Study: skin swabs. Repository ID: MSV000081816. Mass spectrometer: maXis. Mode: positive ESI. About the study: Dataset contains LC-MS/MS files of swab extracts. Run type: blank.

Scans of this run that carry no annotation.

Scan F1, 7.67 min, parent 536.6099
Mz: [227.220, 282.277, 286.116, 371.099, 371.170, 391.023, 497.291, 498.176, 499.095, 532.443, 534.593]
rel_int: [271, 677, 491, 533, 364, 660, 542, 550, 415, 279, 999]

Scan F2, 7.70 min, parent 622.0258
Mz: [184.968, 205.953, 228.908, 245.929, 248.923, 269.939, 285.946, 290.006, 291.229, 322.009, 331.951, 343.985, 350.943, 352.936, 353.960, 354.220, 359.128, 376.280, 385.342, 391.980, 398.828, 415.966, 416.967, 431.973, 435.969, 477.993, 478.829, 478.974, 493.996, 513.210, 540.034, 544.846, 558.013, 605.815, 620.219, 622.031]
rel_int: [40, 69, 35, 57, 70, 52, 57, 61, 61, 87, 174, 50, 60, 42, 55, 58, 40, 34, 71, 113, 47, 48, 46, 41, 40, 72, 43, 45, 70, 35, 59, 58, 108, 32, 41, 999]

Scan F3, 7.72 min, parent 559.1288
Mz: [207.029, 224.056, 248.985, 269.010, 278.826, 282.057, 287.006, 309.108, 343.015, 355.066, 371.092, 373.095, 375.087, 376.025, 399.846, 481.679, 504.578, 518.745, 528.159, 534.264, 534.445, 535.667, 535.697, 535.749, 541.047, 545.388, 551.482, 559.134]
rel_int: [131, 59, 85, 54, 73, 51, 78, 64, 39, 27, 76, 82, 47, 23, 39, 62, 45, 62, 49, 36, 47, 13, 24, 21, 64, 35, 21, 999]

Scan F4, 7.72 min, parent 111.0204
Mz: [99.024, 111.019]
rel_int: [94, 999]

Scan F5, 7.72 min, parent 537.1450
Mz: [133.084, 207.027, 213.043, 223.062, 225.021, 225.047, 238.080, 246.815, 247.251, 248.988, 267.001, 269.878, 281.023, 282.272, 285.000, 293.851, 298.341, 299.065, 348.037, 351.278, 355.061, 355.084, 355.134, 356.062, 357.064, 371.106, 372.109, 372.142, 373.218, 379.805, 396.087, 452.117, 482.852, 534.599]
rel_int: [218, 436, 350, 355, 331, 265, 161, 232, 161, 289, 114, 194, 284, 147, 284, 402, 336, 999, 402, 208, 459, 417, 251, 256, 213, 544, 739, 620, 123, 189, 398, 289, 204, 672]

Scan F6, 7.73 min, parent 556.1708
Mz: [129.968, 167.055, 207.031, 209.024, 223.034, 223.064, 225.043, 226.042, 226.064, 229.082, 238.069, 266.066, 269.914, 281.057, 296.325, 298.074, 299.065, 300.058, 300.346, 301.053, 313.869, 355.066, 357.055, 359.080, 371.098, 372.096, 373.071, 373.103, 375.093, 447.100, 493.415, 541.509, 552.629, 553.642, 554.378, 554.483]
rel_int: [96, 75, 127, 66, 53, 231, 82, 62, 65, 67, 72, 66, 73, 308, 91, 82, 83, 65, 100, 62, 74, 248, 63, 52, 659, 157, 67, 106, 57, 77, 83, 67, 323, 999, 81, 99]

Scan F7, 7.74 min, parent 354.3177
Mz: [79.019, 99.063, 101.062, 113.072, 117.073, 140.102, 251.271, 259.209, 296.273, 311.126, 313.290, 314.288, 320.016, 331.305, 332.307, 336.301, 354.315]
rel_int: [102, 283, 86, 52, 109, 109, 103, 99, 49, 68, 329, 99, 70, 784, 38, 48, 999]

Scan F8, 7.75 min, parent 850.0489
Mz: [202.231, 254.826, 268.187, 297.205, 376.006, 388.088, 402.701, 436.781, 474.818, 510.850, 523.347, 598.015, 607.538, 658.885, 664.052, 665.226, 675.985, 785.049, 808.004, 809.021, 850.050]
rel_int: [105, 236, 246, 257, 179, 142, 189, 175, 155, 138, 250, 111, 105, 162, 108, 47, 135, 192, 999, 155, 196]

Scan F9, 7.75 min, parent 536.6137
Mz: [140.007, 262.798, 269.008, 282.242, 282.271, 282.295, 355.070, 355.239, 371.105, 378.115, 378.757, 404.908, 471.812, 533.356, 534.595, 536.612]
rel_int: [114, 81, 102, 117, 145, 121, 212, 52, 67, 133, 85, 104, 131, 66, 268, 999]

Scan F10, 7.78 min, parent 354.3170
Mz: [99.045, 99.061, 101.044, 113.075, 127.095, 129.069, 131.090, 133.085, 140.084, 149.087, 158.963, 170.101, 185.105, 199.201, 227.190, 228.127, 239.889, 283.259, 296.141, 313.289, 331.265, 331.300, 332.305, 333.299, 336.296, 354.319]
rel_int: [67, 145, 54, 123, 49, 92, 92, 42, 36, 50, 54, 37, 41, 50, 72, 123, 34, 70, 50, 154, 37, 786, 310, 52, 33, 999]

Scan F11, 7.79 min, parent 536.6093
Mz: [225.042, 228.119, 284.327, 290.931, 298.342, 334.910, 380.682, 385.751, 389.346, 402.725, 439.924, 449.745, 450.915, 483.877, 502.857, 518.393, 527.521, 532.750, 534.195, 534.283, 534.612, 536.615]
rel_int: [97, 131, 94, 80, 83, 48, 86, 122, 134, 107, 77, 96, 109, 99, 81, 96, 33, 28, 26, 25, 87, 999]

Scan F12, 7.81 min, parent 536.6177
Mz: [162.059, 205.050, 208.998, 228.115, 234.012, 254.828, 266.993, 270.300, 272.099, 282.267, 284.338, 298.353, 299.063, 355.097, 357.070, 379.194, 395.208, 497.664, 501.999, 534.595, 536.610]
rel_int: [20, 91, 69, 89, 87, 90, 72, 20, 45, 58, 55, 48, 59, 74, 69, 49, 46, 46, 83, 258, 999]

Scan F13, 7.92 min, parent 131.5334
Mz: [88.704, 91.005, 97.382, 99.512, 100.510, 111.526, 121.963, 126.959]
rel_int: [268, 527, 111, 999, 357, 357, 391, 242]

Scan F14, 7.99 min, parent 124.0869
Mz: [115.964, 124.087]
rel_int: [64, 999]

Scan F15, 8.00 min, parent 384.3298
Mz: [80.948, 128.109, 196.860, 220.179, 229.126, 256.908, 345.200, 361.812, 364.337, 382.341, 384.328]
rel_int: [160, 34, 200, 163, 148, 94, 128, 143, 194, 205, 999]

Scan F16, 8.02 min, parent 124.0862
Mz: [123.090, 124.087]
rel_int: [223, 999]

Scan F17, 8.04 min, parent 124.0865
Mz: [116.972, 124.087]
rel_int: [79, 999]

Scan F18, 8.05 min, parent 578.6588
Mz: [228.118, 239.978, 278.818, 334.134, 385.370, 402.719, 444.724, 523.424, 534.806, 578.658]
rel_int: [69, 89, 46, 52, 72, 72, 63, 88, 13, 999]

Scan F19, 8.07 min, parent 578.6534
Mz: [96.917, 131.110, 147.031, 228.116, 291.078, 298.336, 300.350, 322.084, 326.381, 373.960, 391.919, 410.900, 417.994, 463.516, 517.549, 543.324, 550.243, 576.542, 578.660]
rel_int: [44, 101, 89, 59, 43, 104, 66, 77, 44, 87, 72, 66, 56, 79, 54, 63, 66, 67, 999]

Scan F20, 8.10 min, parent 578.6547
Mz: [173.148, 228.119, 253.917, 270.310, 288.149, 291.216, 299.346, 326.374, 370.812, 443.653, 516.652, 522.620, 578.659]
rel_int: [26, 68, 19, 24, 37, 57, 53, 265, 118, 69, 73, 67, 999]

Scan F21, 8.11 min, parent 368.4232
Mz: [158.986, 228.120, 229.120, 252.084, 334.341, 355.069, 366.396, 368.422]
rel_int: [195, 259, 116, 157, 100, 107, 128, 999]

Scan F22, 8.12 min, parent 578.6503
Mz: [140.068, 206.080, 277.880, 278.824, 325.827, 326.375, 396.968, 414.310, 437.271, 455.694, 534.527, 535.725, 574.420, 575.373, 576.470]
rel_int: [747, 652, 694, 999, 347, 158, 473, 579, 515, 305, 368, 463, 221, 337, 147]

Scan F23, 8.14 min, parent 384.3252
Mz: [212.877, 258.784, 279.956, 297.823, 320.257, 322.856, 359.338, 363.812, 367.346, 382.337, 384.329]
rel_int: [121, 125, 151, 158, 127, 97, 156, 123, 94, 53, 999]

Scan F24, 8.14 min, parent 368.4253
Mz: [157.081, 166.976, 185.148, 199.077, 228.122, 229.292, 254.821, 323.047, 341.041, 368.426]
rel_int: [120, 162, 180, 154, 98, 29, 76, 162, 156, 999]

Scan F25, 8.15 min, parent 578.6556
Mz: [189.957, 245.079, 273.982, 298.341, 313.938, 370.898, 424.727, 429.019, 493.761, 521.073, 523.577, 541.117, 563.548, 575.398, 576.644, 578.659]
rel_int: [105, 67, 78, 86, 79, 64, 45, 69, 55, 62, 51, 102, 101, 28, 90, 999]

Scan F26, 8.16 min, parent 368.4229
Mz: [228.121, 239.910, 252.796, 299.073, 319.061, 322.992, 324.035, 332.312, 341.061, 351.280, 364.072, 368.424]
rel_int: [126, 48, 133, 154, 130, 82, 131, 119, 83, 89, 75, 999]

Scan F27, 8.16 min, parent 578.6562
Mz: [124.087, 250.804, 251.129, 354.375, 354.662, 374.730, 384.793, 413.774, 460.097, 522.598, 553.113, 573.437, 576.092, 576.655, 576.785, 578.655]
rel_int: [125, 121, 108, 44, 55, 46, 99, 135, 88, 112, 105, 42, 49, 80, 70, 999]

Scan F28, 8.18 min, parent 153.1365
Mz: [112.062, 125.086, 153.139]
rel_int: [296, 236, 999]

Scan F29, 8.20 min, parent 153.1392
Mz: [152.123, 153.085, 153.139]
rel_int: [245, 287, 999]

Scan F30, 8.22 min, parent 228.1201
Mz: [133.069, 228.116]
rel_int: [33, 999]

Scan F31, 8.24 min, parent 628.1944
Mz: [95.057, 167.061, 209.013, 223.062, 224.065, 227.037, 228.121, 265.013, 267.002, 269.001, 281.051, 285.009, 286.008, 297.079, 298.839, 299.060, 300.053, 318.069, 324.986, 339.107, 341.018, 355.071, 356.064, 359.030, 371.100, 372.101, 373.100, 374.054, 410.754, 429.072, 445.112, 446.117, 453.302, 498.712, 598.887, 625.610]
rel_int: [91, 63, 54, 390, 95, 66, 119, 65, 243, 54, 337, 80, 99, 125, 58, 226, 55, 54, 67, 111, 117, 780, 188, 159, 999, 392, 281, 84, 100, 90, 358, 56, 55, 64, 61, 64]

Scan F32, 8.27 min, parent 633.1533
Mz: [165.987, 208.035, 214.141, 223.058, 225.058, 226.049, 228.119, 284.180, 296.788, 311.252, 343.023, 349.010, 353.007, 356.066, 357.113, 358.070, 371.128, 372.099, 372.133, 373.098, 374.096, 375.107, 401.175, 426.190, 427.995, 429.216, 434.076, 445.912, 478.932, 491.240, 558.836, 565.542, 577.392, 596.881, 618.258, 629.677]
rel_int: [446, 334, 223, 300, 326, 305, 232, 322, 296, 240, 244, 360, 244, 407, 227, 386, 296, 999, 485, 313, 279, 227, 300, 253, 206, 249, 227, 296, 206, 270, 253, 266, 300, 232, 249, 240]

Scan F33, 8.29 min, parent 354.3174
Mz: [78.009, 80.948, 85.048, 93.059, 95.017, 99.065, 101.044, 113.058, 113.079, 117.074, 127.094, 132.989, 155.014, 178.006, 183.205, 196.867, 199.138, 215.050, 216.174, 228.121, 251.091, 254.835, 284.137, 295.261, 313.291, 315.291, 331.301, 332.301, 336.312, 337.323, 338.316, 339.325, 349.266, 350.309, 354.317]
rel_int: [30, 30, 28, 32, 26, 35, 29, 30, 48, 80, 32, 32, 24, 21, 23, 33, 21, 24, 23, 30, 25, 26, 31, 22, 90, 27, 447, 72, 55, 25, 20, 23, 30, 32, 999]

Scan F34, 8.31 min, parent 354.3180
Mz: [75.023, 77.009, 97.105, 99.062, 101.053, 113.078, 127.092, 131.090, 146.109, 147.082, 171.038, 172.112, 177.133, 181.194, 224.171, 225.201, 228.117, 240.087, 242.841, 267.243, 294.314, 295.280, 296.290, 313.025, 313.290, 314.291, 315.275, 320.020, 331.303, 332.306, 332.346, 333.299, 336.306, 336.339, 352.361, 354.319]
rel_int: [56, 54, 33, 128, 47, 113, 67, 54, 60, 61, 63, 40, 59, 53, 48, 30, 42, 41, 37, 30, 34, 60, 68, 50, 186, 49, 44, 46, 751, 250, 32, 50, 64, 40, 74, 999]

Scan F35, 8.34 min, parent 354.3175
Mz: [97.103, 98.986, 99.065, 103.057, 137.129, 169.117, 173.135, 181.139, 188.195, 228.119, 253.231, 313.288, 313.323, 314.904, 315.282, 320.018, 321.751, 331.306, 332.301, 334.851, 338.337, 352.348, 354.314]
rel_int: [93, 63, 114, 56, 72, 82, 69, 66, 19, 56, 54, 299, 103, 53, 54, 24, 114, 436, 168, 27, 90, 89, 999]

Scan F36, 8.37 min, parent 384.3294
Mz: [165.926, 219.955, 263.142, 266.785, 302.798, 338.358, 340.774, 382.356, 384.328]
rel_int: [61, 72, 124, 114, 65, 89, 75, 81, 999]

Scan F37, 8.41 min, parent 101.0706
Mz: [100.073, 101.071]
rel_int: [101, 999]

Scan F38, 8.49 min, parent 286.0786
Mz: [131.088, 137.134, 167.139, 227.104, 228.116, 228.172, 233.893, 236.273, 242.022, 242.164, 243.888, 258.224]
rel_int: [207, 187, 182, 201, 999, 173, 193, 111, 150, 71, 230, 221]

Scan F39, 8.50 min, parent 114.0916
Mz: [113.069, 113.983, 114.027, 114.090]
rel_int: [138, 104, 215, 999]

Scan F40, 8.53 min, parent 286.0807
Mz: [162.907, 226.087, 228.115, 243.854, 245.898, 249.169, 269.228, 284.287]
rel_int: [170, 182, 999, 122, 280, 131, 163, 197]
